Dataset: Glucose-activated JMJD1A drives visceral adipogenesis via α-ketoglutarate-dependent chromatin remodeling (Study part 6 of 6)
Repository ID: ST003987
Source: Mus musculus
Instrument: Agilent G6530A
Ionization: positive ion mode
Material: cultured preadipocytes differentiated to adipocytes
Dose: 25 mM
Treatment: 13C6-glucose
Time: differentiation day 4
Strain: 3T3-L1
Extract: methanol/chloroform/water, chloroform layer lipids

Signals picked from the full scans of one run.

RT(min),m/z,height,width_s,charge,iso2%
7.66,434.383,1.3e3,5,1,-
7.67,417.356,2.0e3,5,1,-
7.69,270.278,5.6e3,5,1,-
7.69,381.299,1.7e3,5,1,-
7.78,317.304,4.1e3,5,1,6
7.79,270.316,1.1e4,9,1,3
7.81,228.195,1.4e3,5,1,-
7.85,284.295,9.6e3,5,1,-
7.86,285.296,1.5e3,5,-,-
7.90,343.319,1.6e3,5,-,-
7.95,367.335,1.1e4,5,1,-
7.95,385.346,6.1e3,5,1,-
7.96,310.309,1.4e3,59,1,-
7.98,359.315,1.5e3,5,-,-
8.04,401.342,1.5e4,5,1,4
8.08,256.263,4.5e3,4,1,-
8.08,312.325,2.2e3,5,1,-
8.11,547.470,1.3e4,6,1,7
8.11,550.480,4.0e3,6,1,19
8.12,383.315,3.0e3,4,1,-
8.13,419.372,2.6e3,5,1,5
8.22,149.025,3.4e5,5,1,-
8.22,113.132,6.6e4,5,1,-
8.22,279.159,5.9e4,5,1,2
8.22,167.034,2.8e4,5,1,1
8.22,261.149,1.9e4,5,1,2
8.22,436.341,1.3e4,6,1,4
8.22,435.322,6.6e3,5,-,-
8.22,422.325,2.6e3,5,1,-
8.23,391.288,1.8e6,5,1,2
8.23,450.356,1.3e3,7,1,-
8.25,700.573,2.2e3,5,1,13
8.26,1153.714,1.9e3,6,1,22
8.29,371.314,4.8e3,5,1,-
8.29,564.495,1.4e3,6,1,33
8.30,298.310,1.3e4,4,1,2
8.30,561.487,3.8e3,7,1,13
8.31,597.485,6.1e3,5,1,-
8.34,311.257,1.5e3,7,1,-
8.36,748.546,1.3e3,6,-,-
